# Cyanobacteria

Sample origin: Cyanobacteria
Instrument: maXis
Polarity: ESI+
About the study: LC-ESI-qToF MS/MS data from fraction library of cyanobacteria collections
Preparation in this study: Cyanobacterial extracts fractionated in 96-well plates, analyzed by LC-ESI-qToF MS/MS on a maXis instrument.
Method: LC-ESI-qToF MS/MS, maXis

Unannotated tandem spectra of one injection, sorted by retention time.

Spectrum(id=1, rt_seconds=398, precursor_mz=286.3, peak_list=[(286.3, 100), (284.3, 9), (284.3, 9), (249.5, 8), (243.2, 7), (97.1, 7), (213.1, 6), (99.0, 6), (245.2, 6), (284.2, 6), (245.2, 6), (222.9, 5), (268.3, 5), (269.2, 5), (247.2, 5), (266.3, 5), (157.1, 5), (207.1, 5), (219.8, 5), (284.2, 5), (286.0, 5), (119.5, 5)])

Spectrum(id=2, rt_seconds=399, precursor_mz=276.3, peak_list=[(276.2, 100), (149.0, 23), (199.6, 13), (256.9, 12), (115.1, 11), (141.0, 11), (205.1, 11), (274.2, 11), (82.8, 10), (122.1, 10), (198.1, 10), (97.1, 10), (177.1, 10), (274.2, 10), (59.9, 10), (209.1, 10), (196.2, 10), (262.2, 10), (163.1, 9), (59.5, 9), (201.2, 9), (234.6, 9)])

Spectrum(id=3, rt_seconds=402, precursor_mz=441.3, peak_list=[(403.3, 100), (404.3, 23), (441.3, 19), (439.3, 12), (441.3, 10), (304.9, 9), (329.2, 8), (227.0, 7), (351.4, 7), (399.1, 7), (274.6, 7), (292.9, 7), (323.2, 6), (187.1, 6), (262.9, 6), (241.0, 6), (364.2, 6), (370.9, 6), (279.2, 5), (403.0, 5), (441.2, 5), (235.0, 5)])

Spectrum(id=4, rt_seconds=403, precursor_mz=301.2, peak_list=[(301.1, 100), (301.2, 19), (241.0, 8), (163.0, 6), (255.2, 6), (173.1, 5), (258.3, 5), (252.9, 5), (249.7, 4), (133.1, 4), (111.0, 4), (211.0, 4), (254.5, 4), (161.1, 4), (180.6, 4), (177.6, 4), (259.0, 4), (284.2, 4), (246.4, 4), (197.1, 4), (239.6, 4), (299.2, 4)])

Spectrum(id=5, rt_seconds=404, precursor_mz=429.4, peak_list=[(429.3, 100), (227.0, 16), (159.0, 9), (316.2, 5), (429.2, 5), (353.3, 4), (409.8, 4), (288.1, 4), (317.2, 4), (321.2, 4), (427.2, 4), (427.1, 4), (427.3, 3), (302.2, 3), (146.0, 3), (185.9, 3), (340.1, 3), (389.1, 3), (429.3, 3), (315.2, 3), (229.1, 3), (381.3, 3)])

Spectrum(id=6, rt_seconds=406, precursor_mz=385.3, peak_list=[(385.3, 100), (385.2, 16), (308.2, 7), (307.3, 5), (312.0, 4), (240.2, 4), (307.2, 4), (135.1, 4), (299.1, 4), (385.7, 4), (177.1, 4), (270.3, 4), (304.6, 4), (315.1, 4), (255.2, 3), (284.3, 3), (324.9, 3), (286.3, 3), (346.1, 3), (349.1, 3), (277.2, 3), (305.1, 3)])

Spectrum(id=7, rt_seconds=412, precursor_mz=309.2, peak_list=[(309.2, 100), (221.2, 2), (307.2, 2), (309.1, 1), (193.1, 1), (229.1, 1), (242.1, 1), (298.9, 1), (309.2, 1), (231.0, 1), (307.1, 1), (307.3, 1), (62.0, 1), (309.0, 1), (231.0, 1), (255.1, 1), (225.0, 1), (108.0, 1), (230.9, 1), (271.1, 1), (271.2, 1), (297.2, 1)])

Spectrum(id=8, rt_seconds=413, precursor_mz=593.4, peak_list=[(309.2, 100), (593.3, 52), (310.2, 24), (372.0, 9), (532.5, 7), (129.0, 6), (353.3, 6), (457.9, 6), (298.2, 5), (372.9, 5), (519.1, 5), (63.6, 5), (311.2, 5), (371.8, 5), (312.2, 5), (591.3, 5), (505.8, 5), (302.8, 5), (311.1, 4), (311.3, 4), (321.0, 4), (385.9, 4)])

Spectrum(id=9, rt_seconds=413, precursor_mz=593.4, peak_list=[(593.3, 100), (309.2, 68), (310.2, 8), (479.2, 3), (593.1, 3), (516.7, 3), (344.2, 3), (460.9, 3), (219.3, 2), (304.3, 2), (593.1, 2), (309.2, 2), (290.9, 2), (256.9, 2), (226.9, 2), (350.2, 2), (567.8, 2), (500.0, 2), (305.2, 2), (445.7, 2), (590.9, 2)])

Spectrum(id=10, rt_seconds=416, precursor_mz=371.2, peak_list=[(371.2, 100), (259.1, 9), (292.9, 4), (323.2, 3), (369.3, 3), (371.3, 3), (293.2, 3), (233.6, 3), (322.9, 3), (341.7, 3), (295.1, 3), (369.2, 3), (355.4, 3), (167.1, 2), (220.3, 2), (327.6, 2), (234.0, 2), (344.2, 2), (290.9, 2), (300.4, 2), (291.9, 2), (336.3, 2)])

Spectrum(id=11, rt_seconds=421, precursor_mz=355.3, peak_list=[(355.3, 100), (288.9, 30), (277.2, 19), (350.2, 17), (220.9, 16), (331.3, 14), (286.3, 12), (289.5, 12), (226.9, 12), (277.1, 12), (279.2, 12), (355.2, 11), (287.5, 10), (353.1, 10), (137.0, 9), (344.1, 9), (293.2, 9), (321.0, 9), (301.2, 9), (314.6, 9), (314.8, 9), (209.1, 8)])

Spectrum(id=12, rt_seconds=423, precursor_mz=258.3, peak_list=[(258.3, 100), (256.3, 25), (193.0, 6), (198.1, 5), (230.0, 5), (241.2, 5), (163.0, 5), (217.1, 4), (141.7, 4), (234.6, 4), (148.0, 4), (163.0, 4), (228.0, 4), (58.7, 4), (81.5, 4), (217.5, 4), (191.7, 4), (167.0, 4), (179.0, 4), (225.9, 4), (256.3, 4), (258.2, 4)])

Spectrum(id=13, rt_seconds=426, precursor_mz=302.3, peak_list=[(302.2, 100), (302.1, 5), (251.1, 4), (186.9, 3), (157.1, 3), (163.0, 3), (279.1, 3), (301.9, 3), (193.6, 3), (209.0, 3), (237.4, 3), (266.0, 3), (300.2, 3), (263.2, 3), (163.6, 3), (111.1, 3), (241.1, 3), (241.0, 3), (102.0, 3), (129.2, 3), (149.1, 3), (223.9, 3)])

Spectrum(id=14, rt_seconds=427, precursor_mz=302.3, peak_list=[(302.2, 100), (302.1, 2), (300.2, 2), (281.0, 1), (117.1, 1), (300.2, 1), (241.0, 1), (109.1, 1), (116.1, 1), (163.0, 1), (222.9, 1), (227.8, 1), (213.1, 1), (275.2, 1), (113.1, 1), (269.7, 1), (300.1, 1), (302.1, 1), (245.1, 1), (261.1, 1), (127.1, 1), (159.0, 1)])

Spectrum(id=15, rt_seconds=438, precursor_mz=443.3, peak_list=[(443.2, 100), (441.8, 15), (441.2, 15), (364.2, 12), (443.3, 11), (441.3, 11), (260.1, 9), (372.2, 8), (227.0, 8), (441.2, 8), (129.0, 7), (122.1, 7), (403.9, 7), (340.1, 6), (290.7, 6), (259.1, 6), (333.2, 6), (440.3, 6), (401.2, 6), (213.1, 5), (189.0, 5), (304.9, 5)])

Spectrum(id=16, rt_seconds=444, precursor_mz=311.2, peak_list=[(311.2, 100), (311.3, 22), (309.2, 7), (301.2, 7), (311.1, 6), (123.1, 6), (249.8, 6), (235.1, 5), (311.2, 5), (192.0, 5), (198.0, 5), (291.1, 5), (292.9, 5), (206.1, 5), (295.2, 5), (226.9, 5), (244.1, 5), (230.9, 4), (197.0, 4), (209.1, 4), (97.3, 4), (249.3, 4)])

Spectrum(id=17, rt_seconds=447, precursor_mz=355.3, peak_list=[(355.3, 100), (288.9, 44), (277.2, 19), (314.3, 18), (275.2, 14), (175.1, 12), (103.5, 11), (203.1, 10), (241.7, 10), (174.1, 10), (304.9, 9), (302.6, 9), (133.1, 9), (179.1, 9), (200.4, 9), (280.4, 9), (282.1, 9), (294.9, 9), (315.3, 9), (347.2, 9), (353.0, 9), (142.2, 9)])

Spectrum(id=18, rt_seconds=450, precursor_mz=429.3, peak_list=[(429.3, 100), (427.3, 9), (227.0, 7), (301.1, 4), (344.2, 3), (429.0, 2), (427.8, 2), (302.2, 2), (333.7, 2), (246.2, 2), (352.0, 2), (382.3, 2), (342.2, 2), (404.9, 2), (166.6, 2), (181.6, 2), (355.2, 2), (181.9, 2), (362.9, 2), (163.1, 2), (429.1, 2), (282.5, 2)])

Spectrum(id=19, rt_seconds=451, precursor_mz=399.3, peak_list=[(399.3, 100), (399.2, 32), (319.2, 7), (370.8, 7), (215.1, 6), (279.2, 6), (347.1, 6), (175.0, 6), (251.1, 6), (84.0, 6), (285.9, 6), (341.0, 6), (358.1, 6), (397.2, 5), (135.1, 5), (320.9, 5), (356.1, 5), (212.8, 5), (243.9, 5), (302.2, 5), (301.1, 5), (358.1, 5)])

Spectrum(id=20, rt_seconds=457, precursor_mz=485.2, peak_list=[(485.1, 100), (485.3, 20), (268.1, 10), (384.0, 9), (400.2, 9), (213.1, 8), (399.2, 8), (187.1, 8), (194.9, 8), (224.9, 8), (350.9, 8), (436.4, 7), (99.1, 7), (362.9, 7), (247.2, 7), (347.9, 7), (485.0, 7), (401.2, 7), (383.1, 7), (262.9, 7), (474.7, 7), (204.9, 6)])

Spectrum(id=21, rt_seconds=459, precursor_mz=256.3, peak_list=[(256.3, 100), (180.0, 3), (198.0, 2), (152.4, 2), (208.2, 2), (220.2, 2), (173.1, 2), (215.6, 2), (137.0, 2), (187.1, 2), (169.2, 2), (219.2, 2), (167.1, 2), (177.2, 2), (232.9, 2), (233.1, 2), (237.2, 2), (80.4, 2), (59.6, 2), (165.4, 2), (187.1, 2), (121.8, 2)])

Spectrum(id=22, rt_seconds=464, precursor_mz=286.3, peak_list=[(286.3, 100), (284.3, 14), (193.2, 8), (213.2, 6), (264.7, 5), (216.3, 5), (219.2, 5), (141.2, 5), (286.1, 5), (174.9, 4), (65.0, 4)])

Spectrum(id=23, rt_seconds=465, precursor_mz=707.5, peak_list=[(707.4, 100), (271.0, 7), (159.0, 6), (226.9, 5), (279.3, 5), (573.9, 4), (579.8, 4), (117.1, 4), (651.1, 4), (324.2, 4), (327.9, 4), (339.2, 4), (559.0, 4), (565.1, 4), (652.4, 4), (347.3, 4), (405.8, 4), (546.3, 4), (405.3, 4), (155.0, 4), (545.1, 4), (546.1, 4)])

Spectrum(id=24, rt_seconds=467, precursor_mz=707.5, peak_list=[(707.4, 100), (226.9, 10), (156.4, 4), (379.3, 4), (429.3, 4), (332.9, 4), (377.2, 4), (438.2, 4), (210.1, 4), (417.2, 4), (189.1, 4), (638.1, 4), (159.0, 3), (367.3, 3), (701.5, 3), (404.7, 3), (596.8, 3), (403.4, 3), (176.1, 3), (191.1, 3), (223.6, 3), (704.6, 3)])

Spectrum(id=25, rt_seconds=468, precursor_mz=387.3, peak_list=[(258.2, 100), (299.2, 52), (387.2, 31), (217.1, 19), (369.2, 16), (385.2, 15), (178.1, 14), (259.2, 13), (385.3, 13), (257.2, 12), (385.3, 12), (333.1, 9), (316.2, 9), (218.1, 9), (70.6, 8), (318.7, 8), (205.1, 7), (300.2, 7), (177.1, 7), (181.1, 7), (313.3, 7), (384.2, 7)])

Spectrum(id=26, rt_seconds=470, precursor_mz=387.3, peak_list=[(258.2, 100), (387.2, 76), (299.2, 64), (217.1, 21), (300.2, 16), (338.4, 14), (387.2, 14), (275.2, 12), (259.2, 12), (218.1, 11), (178.1, 11), (181.1, 11), (369.2, 11), (257.1, 10), (270.2, 10), (385.2, 9), (385.3, 9), (119.1, 9), (289.2, 8), (196.1, 8), (110.0, 8), (138.1, 8)])

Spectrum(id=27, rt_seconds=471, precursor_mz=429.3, peak_list=[(429.3, 100), (427.2, 33), (227.0, 17), (429.2, 10), (301.1, 9), (203.1, 7), (387.2, 7), (171.0, 7), (363.0, 7), (271.2, 6), (350.9, 6), (127.1, 6), (134.8, 6), (317.1, 6), (396.8, 6), (159.3, 6), (279.1, 6), (352.3, 6), (267.0, 5), (267.3, 5), (351.2, 5), (353.2, 5)])

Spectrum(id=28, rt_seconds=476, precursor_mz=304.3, peak_list=[(304.3, 100), (221.0, 7), (304.2, 6), (247.2, 5), (189.8, 5), (283.1, 5), (161.1, 5), (271.2, 5), (302.2, 5), (304.1, 5), (163.9, 4), (301.8, 4), (247.2, 4), (199.9, 4)])

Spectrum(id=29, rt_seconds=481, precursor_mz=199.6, peak_list=[(160.6, 100), (169.6, 91), (178.6, 62), (170.1, 16), (161.1, 14), (179.1, 13), (190.1, 13), (199.6, 12), (168.6, 9), (145.6, 9), (184.1, 9), (159.0, 8), (177.0, 8), (168.1, 8), (181.6, 8), (187.6, 8), (138.0, 8), (159.1, 7), (159.6, 7), (169.7, 7), (169.1, 7), (83.5, 7)])

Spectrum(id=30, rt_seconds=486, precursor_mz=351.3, peak_list=[(207.1, 100), (351.2, 22), (208.1, 11), (349.2, 8), (333.2, 7), (206.1, 4), (349.3, 3)])

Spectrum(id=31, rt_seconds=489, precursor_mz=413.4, peak_list=[(413.3, 100), (304.3, 26), (395.2, 20), (413.2, 15), (315.0, 11), (312.1, 10), (413.2, 10), (203.9, 10), (78.2, 9), (371.2, 9), (395.2, 9), (215.1, 9), (327.2, 9), (135.1, 9), (315.2, 9), (249.1, 9), (331.2, 9), (133.0, 8), (411.3, 8), (206.1, 8), (261.1, 8), (328.2, 8)])

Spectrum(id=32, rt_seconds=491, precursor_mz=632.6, peak_list=[(351.2, 100), (352.3, 34), (152.1, 21), (205.2, 20), (349.3, 12), (430.9, 11), (350.9, 10), (222.1, 8), (350.3, 8), (222.2, 8), (620.7, 8), (271.1, 8), (86.8, 8), (494.8, 7), (206.2, 7), (347.3, 7), (334.3, 7), (348.3, 7), (511.3, 7), (349.2, 7), (353.3, 7), (362.9, 7)])

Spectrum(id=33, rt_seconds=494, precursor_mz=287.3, peak_list=[(287.3, 100), (238.9, 18), (287.1, 18), (154.1, 17), (54.3, 16), (126.0, 15), (171.1, 14), (247.8, 14), (226.0, 14), (284.9, 14), (225.2, 13), (180.4, 13), (245.2, 13), (287.2, 13), (108.0, 12), (233.2, 12), (233.9, 12), (268.3, 12), (150.9, 11), (165.1, 11), (253.6, 11), (285.3, 11)])

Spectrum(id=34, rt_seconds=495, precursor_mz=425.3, peak_list=[(425.3, 100), (301.1, 2), (189.0, 1), (425.2, 1), (288.9, 1), (149.0, 1)])

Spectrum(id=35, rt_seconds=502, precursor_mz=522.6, peak_list=[(522.6, 100), (462.2, 11), (221.2, 9), (173.1, 9), (184.9, 9), (485.8, 9), (304.0, 9), (270.3, 8), (341.2, 8), (301.2, 8), (498.5, 7), (357.9, 7), (457.3, 7), (520.3, 6)])

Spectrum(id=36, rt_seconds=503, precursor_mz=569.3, peak_list=[(569.2, 100), (227.0, 9), (569.3, 8), (362.9, 6), (159.0, 6), (430.9, 6), (288.9, 5), (273.2, 4), (319.3, 4), (492.2, 3), (567.2, 3), (125.0, 3), (307.9, 3), (228.0, 3), (368.6, 3), (492.9, 3), (259.0, 3), (354.1, 3), (289.0, 3), (364.9, 3), (457.7, 3), (235.0, 3)])

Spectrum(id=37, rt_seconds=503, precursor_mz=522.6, peak_list=[(522.6, 100), (435.9, 8), (368.9, 7), (194.0, 7), (400.3, 7), (519.8, 7), (368.1, 7), (385.2, 7), (270.3, 6), (240.9, 6), (277.1, 6), (319.2, 6), (442.9, 5), (492.3, 5), (271.3, 5), (429.1, 5)])

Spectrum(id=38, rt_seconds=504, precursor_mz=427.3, peak_list=[(427.2, 100), (425.3, 18), (427.3, 9), (288.9, 8), (227.0, 4), (425.2, 4), (316.2, 4), (273.6, 3), (424.3, 3), (159.0, 3), (301.1, 3), (349.3, 3), (289.9, 3), (159.0, 3), (226.4, 3), (257.1, 3), (276.2, 3), (349.9, 3), (314.2, 3), (347.2, 3), (366.2, 3), (425.2, 3)])

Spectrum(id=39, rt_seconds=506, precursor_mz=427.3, peak_list=[(427.2, 100), (425.3, 47), (227.0, 14), (427.3, 9), (357.2, 9), (424.2, 5), (288.9, 4), (303.0, 4), (425.2, 4), (206.4, 4), (307.2, 4), (293.1, 3), (205.1, 3), (379.1, 3), (286.6, 3), (360.9, 3), (288.2, 3), (300.0, 3), (326.3, 3), (285.1, 3), (407.4, 3), (161.1, 3)])

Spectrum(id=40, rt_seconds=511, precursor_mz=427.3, peak_list=[(427.2, 100), (425.3, 85), (427.3, 25), (288.9, 24), (226.9, 22), (357.1, 9), (357.2, 8), (421.8, 7), (383.2, 7), (381.2, 7), (220.9, 6), (334.2, 6), (384.2, 6), (417.8, 6), (169.5, 6), (397.4, 6), (265.1, 6), (292.5, 6), (315.1, 6), (358.2, 6), (366.8, 6), (107.4, 6)])

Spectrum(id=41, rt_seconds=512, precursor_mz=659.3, peak_list=[(659.3, 100), (227.0, 7), (357.2, 6), (657.4, 6), (545.2, 5), (126.4, 5), (365.3, 5), (229.6, 5), (326.3, 5), (297.9, 5), (263.2, 5), (348.3, 5), (464.9, 5), (526.9, 5), (321.2, 4), (325.1, 4), (440.9, 4), (515.0, 4), (581.3, 4), (582.9, 4), (367.3, 4), (217.1, 4)])

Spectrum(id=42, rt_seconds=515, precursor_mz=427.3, peak_list=[(427.2, 100), (427.3, 29), (227.0, 14), (357.2, 13), (425.3, 10), (288.9, 8), (220.9, 7), (350.9, 7), (159.0, 7), (425.4, 5), (427.6, 5), (425.2, 5), (222.9, 5), (385.2, 4), (317.9, 4), (104.9, 4), (389.0, 4), (189.0, 4), (153.1, 4), (291.5, 4), (409.2, 4), (315.1, 4)])

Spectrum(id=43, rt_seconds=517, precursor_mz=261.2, peak_list=[(261.1, 100), (259.3, 11), (81.1, 7), (122.0, 7), (203.0, 6), (239.2, 6), (240.6, 5), (66.0, 5), (229.1, 5), (207.6, 5), (239.1, 5), (222.6, 5), (193.0, 5), (229.5, 5), (258.3, 5), (135.1, 5), (207.9, 5), (196.1, 4), (126.0, 4), (219.1, 4), (243.3, 4), (163.0, 4)])

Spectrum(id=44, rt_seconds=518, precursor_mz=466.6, peak_list=[(466.5, 100), (466.3, 6), (264.9, 5), (427.2, 5), (463.2, 4), (233.6, 4), (463.8, 4), (395.9, 4), (395.1, 4), (445.1, 4), (319.9, 4), (273.0, 3), (387.2, 3), (114.0, 3), (447.3, 3), (464.8, 3), (377.5, 3), (460.1, 3), (227.0, 3), (349.4, 3), (411.3, 3), (466.3, 3)])

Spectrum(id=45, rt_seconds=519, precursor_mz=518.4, peak_list=[(515.4, 100), (518.3, 30), (515.3, 29), (182.0, 22), (468.7, 22), (307.2, 20), (242.9, 20), (456.1, 20), (206.0, 19), (171.1, 18), (159.0, 18), (447.9, 18), (518.2, 18), (516.4, 17), (199.1, 16), (227.0, 16), (451.1, 16), (507.3, 16), (518.4, 16), (223.1, 15), (315.2, 15), (443.3, 15)])

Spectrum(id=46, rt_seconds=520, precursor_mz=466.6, peak_list=[(466.5, 100), (262.9, 12), (466.3, 10), (429.5, 9), (253.8, 8), (464.3, 8), (466.8, 7), (243.3, 7), (221.2, 7), (466.2, 7), (199.0, 6), (421.8, 6), (463.8, 6), (289.2, 6), (461.7, 6), (441.3, 6), (152.0, 6), (420.8, 6), (130.0, 6), (232.0, 6), (235.6, 5), (242.3, 5)])

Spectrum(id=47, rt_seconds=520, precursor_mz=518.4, peak_list=[(515.4, 100), (516.4, 48), (336.3, 32), (270.3, 32), (268.9, 28), (281.2, 28), (472.3, 28), (476.9, 28), (515.3, 27), (510.5, 26), (515.1, 26), (389.7, 26), (518.3, 25), (518.4, 25), (159.0, 24), (292.9, 24), (311.1, 24), (486.2, 23), (457.3, 22), (516.8, 22), (264.1, 21), (516.4, 18)])

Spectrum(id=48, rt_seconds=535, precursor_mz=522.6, peak_list=[(522.6, 100), (351.9, 4), (124.1, 4), (213.6, 4), (401.7, 4), (453.2, 4), (85.9, 4), (341.0, 4), (125.1, 4), (268.3, 4), (185.0, 3), (302.2, 3), (457.7, 3), (288.9, 3), (447.2, 3), (270.3, 3), (171.0, 3), (374.8, 3), (432.8, 3), (454.2, 3), (522.4, 3), (298.1, 3)])

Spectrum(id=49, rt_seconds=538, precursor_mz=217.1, peak_list=[(217.1, 100), (63.8, 14), (187.6, 11), (179.4, 10), (177.0, 10), (161.6, 9), (136.5, 9), (196.1, 9), (206.0, 9), (215.1, 9), (125.0, 9), (126.8, 8), (153.6, 8), (145.1, 8), (198.6, 7), (205.6, 7), (179.0, 7), (116.0, 7), (215.1, 7), (159.1, 6), (135.0, 6), (188.0, 6)])

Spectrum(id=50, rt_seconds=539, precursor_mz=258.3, peak_list=[(258.3, 100), (256.3, 13), (230.1, 12), (98.1, 11), (88.3, 11), (218.4, 11), (207.2, 10), (71.2, 10), (217.1, 10), (243.0, 10), (83.3, 10), (206.6, 10), (212.0, 10), (207.0, 9), (122.1, 9), (162.1, 9), (180.0, 9), (232.8, 9), (194.0, 9), (187.2, 9), (258.1, 9), (97.1, 9)])

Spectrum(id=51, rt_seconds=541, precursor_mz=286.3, peak_list=[(286.3, 100), (284.3, 69), (142.6, 4), (113.1, 3), (216.7, 3), (265.9, 3), (170.2, 3), (119.6, 3), (149.1, 3), (286.1, 3), (223.1, 3), (95.5, 3), (167.2, 3), (201.0, 3), (219.6, 3), (243.9, 3), (114.5, 3), (243.0, 3), (279.7, 3), (202.9, 3), (220.9, 3), (286.1, 3)])

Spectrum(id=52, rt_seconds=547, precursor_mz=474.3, peak_list=[(411.2, 100), (474.2, 41), (171.0, 34), (412.3, 24), (416.2, 24), (384.2, 22), (355.2, 22), (256.1, 20), (399.2, 16), (227.1, 13), (471.3, 13), (312.2, 11), (313.1, 11), (385.2, 11), (200.9, 9), (474.7, 9), (357.2, 8), (356.2, 7), (284.1, 7), (394.3, 7), (427.2, 7), (255.1, 7)])

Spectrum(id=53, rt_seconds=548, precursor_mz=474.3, peak_list=[(411.3, 100), (474.2, 97), (171.0, 74), (384.2, 39), (355.2, 33), (416.2, 32), (412.3, 28), (413.2, 25), (398.2, 20), (227.1, 18), (312.2, 18), (399.2, 15), (256.1, 14), (385.2, 13), (172.0, 13), (356.2, 11), (417.2, 11), (284.1, 10), (344.2, 10), (145.0, 9), (301.1, 8), (430.2, 8)])

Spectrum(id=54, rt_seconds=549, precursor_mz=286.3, peak_list=[(286.3, 100), (284.3, 46), (158.0, 8), (240.2, 7), (220.9, 7), (175.1, 7), (108.0, 6), (266.9, 6), (230.9, 6), (263.1, 6), (205.0, 6), (230.0, 6), (268.3, 6), (144.1, 5), (245.9, 5), (267.2, 5), (283.7, 5), (286.1, 5)])

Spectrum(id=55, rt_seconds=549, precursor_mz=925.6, peak_list=[(922.0, 100), (474.2, 64), (923.0, 27), (171.0, 26), (475.2, 23), (411.3, 18), (255.1, 14), (398.2, 11), (256.1, 10), (145.0, 10), (218.2, 9), (790.0, 9), (398.3, 9), (412.3, 9), (401.3, 9), (172.1, 9), (250.0, 9), (399.2, 9), (199.1, 8), (504.0, 8), (672.9, 8), (354.9, 8)])

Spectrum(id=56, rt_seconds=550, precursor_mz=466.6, peak_list=[(466.5, 100), (242.3, 12), (168.4, 7), (343.2, 5), (463.4, 5), (385.2, 5), (139.1, 5), (295.1, 5), (182.9, 5), (299.2, 5), (406.3, 5), (434.1, 5), (135.1, 5), (419.2, 5), (463.3, 5), (466.4, 5), (466.6, 5), (266.0, 5), (127.1, 5), (466.9, 5), (289.0, 4), (340.2, 4)])

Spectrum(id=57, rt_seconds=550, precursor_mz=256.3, peak_list=[(256.3, 100), (213.9, 5), (157.1, 4), (62.3, 4), (121.7, 3), (238.3, 3), (65.2, 3), (240.3, 3), (214.9, 3), (145.1, 3), (222.2, 3), (72.0, 3), (256.2, 3), (173.4, 3)])

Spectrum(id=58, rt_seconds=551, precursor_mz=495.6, peak_list=[(495.6, 100), (495.3, 67), (493.3, 29), (226.9, 27), (463.3, 24), (495.9, 23), (292.9, 22), (222.2, 20), (457.3, 20), (91.0, 19), (441.4, 19), (268.2, 19), (288.9, 19), (305.0, 18), (271.3, 18), (363.8, 18), (401.3, 18), (58.5, 17), (435.8, 17), (240.3, 17), (242.3, 17), (385.2, 17)])

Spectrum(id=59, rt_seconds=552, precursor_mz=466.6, peak_list=[(466.5, 100), (193.1, 7), (463.3, 6), (463.3, 6), (243.9, 6), (313.9, 6), (288.9, 6), (422.3, 6), (452.3, 6), (150.0, 5), (149.0, 5), (355.2, 5), (429.4, 5), (463.8, 5), (242.3, 5), (252.8, 5), (427.2, 5), (197.0, 5), (466.2, 5), (406.9, 5), (466.8, 5), (386.2, 4)])

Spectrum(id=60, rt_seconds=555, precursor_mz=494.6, peak_list=[(494.6, 100), (288.9, 12), (227.0, 11), (489.8, 7), (356.9, 7), (270.3, 6), (429.2, 6), (357.0, 6), (492.6, 6), (385.2, 5), (269.0, 5), (373.7, 5), (339.2, 5), (455.3, 5), (455.3, 5), (173.1, 5), (292.9, 4), (381.3, 4), (471.8, 4), (307.2, 4), (417.2, 4), (271.3, 4)])

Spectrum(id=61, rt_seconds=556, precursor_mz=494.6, peak_list=[(494.6, 100), (226.9, 8), (385.2, 5), (492.3, 5), (159.0, 5), (288.9, 4), (356.9, 4), (386.2, 4), (178.1, 4), (362.9, 3), (425.3, 3), (449.3, 3), (304.9, 3), (123.0, 3), (423.8, 3), (491.3, 3), (203.9, 3), (474.3, 3), (491.8, 3), (289.9, 3), (420.7, 3), (457.1, 3)])

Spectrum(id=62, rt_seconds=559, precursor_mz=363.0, peak_list=[(149.0, 100), (247.1, 42), (227.0, 37), (159.0, 30), (363.3, 29), (363.3, 15), (150.0, 15), (99.1, 14), (361.3, 12), (362.7, 12), (363.2, 12), (196.7, 11), (286.3, 11), (149.0, 9), (324.9, 9), (360.3, 8), (223.8, 8), (137.1, 8), (363.1, 8), (105.2, 8), (210.1, 8), (227.0, 8)])

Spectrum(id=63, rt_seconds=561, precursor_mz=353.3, peak_list=[(353.2, 100), (288.9, 20), (353.3, 18), (311.1, 14), (351.2, 12), (353.2, 12), (353.4, 11), (185.1, 10), (351.2, 9), (310.3, 8), (331.3, 8), (286.9, 8), (99.1, 8), (295.3, 8), (313.3, 8), (113.1, 8), (188.0, 7), (322.2, 7), (330.1, 7), (350.2, 7), (189.2, 7), (315.2, 7)])
